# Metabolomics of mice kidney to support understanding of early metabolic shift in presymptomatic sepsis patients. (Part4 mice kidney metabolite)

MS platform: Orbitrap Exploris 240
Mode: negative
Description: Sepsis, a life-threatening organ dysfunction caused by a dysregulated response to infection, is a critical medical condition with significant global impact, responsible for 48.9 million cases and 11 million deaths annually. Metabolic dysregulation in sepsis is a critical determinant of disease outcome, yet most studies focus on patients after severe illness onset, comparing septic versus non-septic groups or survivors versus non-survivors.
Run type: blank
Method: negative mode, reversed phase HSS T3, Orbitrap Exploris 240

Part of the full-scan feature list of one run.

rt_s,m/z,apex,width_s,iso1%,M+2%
487,237.824,2.5e4,11,-,-
487,300.953,3.5e4,70,-,-
487,201.957,3.3e4,57,-,-
487,244.884,2.9e4,12,-,-
488,218.817,4.4e4,53,-,-
488,172.909,2.9e4,7,-,-
488,186.934,2.7e4,10,-,-
488,223.901,9.1e4,4,-,-
489,207.968,7.2e4,60,-,-
489,295.137,4.4e4,8,-,-
489,205.014,4.2e4,16,-,-
489,187.097,4.0e4,26,-,-
489,525.772,2.9e4,13,-,-
489,215.862,2.6e4,7,-,-
490,194.924,7.5e4,73,-,-
490,304.915,3.9e4,5,-,-
490,124.891,3.9e4,24,-,-
490,190.888,3.7e4,9,-,-
490,622.707,2.8e4,7,-,-
490,497.168,2.7e4,11,-,-
490,256.868,2.6e4,7,-,-
490,624.754,3.4e4,8,-,-
490,573.789,3.3e4,7,-,-
490,129.933,2.6e4,7,-,-
491,222.950,9.1e4,56,-,-
491,525.808,7.4e4,62,-,-
491,374.132,4.7e4,68,-,-
491,426.829,4.6e4,80,-,-
491,162.934,4.4e4,30,-,-
491,89.941,4.3e4,20,-,-
491,212.921,4.0e4,45,-,-
491,117.913,3.2e4,13,-,-
491,591.762,2.7e4,5,-,-
491,181.908,2.3e4,4,-,-
492,215.934,6.6e4,38,-,-
492,104.929,4.7e4,70,-,-
492,176.949,3.4e4,27,-,-
492,386.860,3.3e4,7,-,-
492,594.837,3.3e4,6,-,-
492,220.896,3.0e4,4,-,-
492,294.880,2.6e4,3,-,-
492,231.871,2.5e4,7,-,-
492,219.951,9.8e4,22,-,-
492,322.879,6.8e4,46,-,-
492,209.923,6.1e4,44,-,-
492,100.926,4.5e4,21,-,-
492,402.867,3.5e4,18,-,-
492,195.854,3.0e4,6,-,-
492,437.222,2.8e4,5,-,-
493,99.962,4.8e4,70,-,-
493,170.910,4.3e4,65,-,-
493,199.900,3.9e4,55,-,-
493,436.132,3.6e4,22,-,-
493,597.790,3.4e4,11,-,-
493,292.883,3.2e4,6,-,-
493,262.858,3.1e4,7,-,-
493,251.938,3.0e4,15,-,-
493,190.923,2.8e4,32,-,-
493,396.877,2.4e4,3,-,-
494,335.862,1.0e5,104,-,-
494,223.902,8.9e4,13,-,-
494,556.764,5.2e4,69,-,-
494,157.863,4.1e4,53,-,-
494,561.865,3.4e4,13,-,-
494,271.893,3.1e4,5,-,-
494,657.717,2.9e4,7,-,-
494,146.884,2.8e4,7,-,-
494,524.775,2.5e4,3,-,-
494,534.804,8.0e4,47,-,-
494,592.836,7.0e4,24,-,-
494,328.890,5.2e4,39,-,-
494,232.840,3.9e4,36,-,-
494,670.779,3.7e4,19,-,-
494,312.172,3.5e4,7,-,-
494,310.842,3.0e4,9,-,-
494,147.939,2.9e4,10,-,-
494,474.193,2.8e4,5,-,-
495,792.690,8.4e4,74,-,-
495,195.811,4.4e4,34,-,-
495,650.868,3.8e4,3,-,-
495,349.867,3.6e4,10,-,-
495,480.811,3.6e4,23,-,-
495,305.860,3.3e4,16,-,-
495,550.799,3.3e4,32,-,-
496,131.952,9.3e4,57,-,-
496,222.841,8.1e4,42,-,-
496,197.924,7.4e4,62,-,-
496,115.903,7.1e4,45,-,-
496,86.947,6.2e4,59,-,-
496,413.195,5.5e4,44,-,-
496,153.869,5.0e4,60,-,-
496,350.858,4.8e4,7,-,-
496,301.815,3.8e4,11,-,-
496,202.867,3.4e4,13,-,-
496,494.816,3.1e4,36,-,-
496,482.837,2.7e4,5,-,-
496,383.190,2.1e4,3,-,-
496,229.900,2.1e4,6,-,-
496,143.914,9.0e4,71,-,-
496,444.022,7.9e4,3,-,-
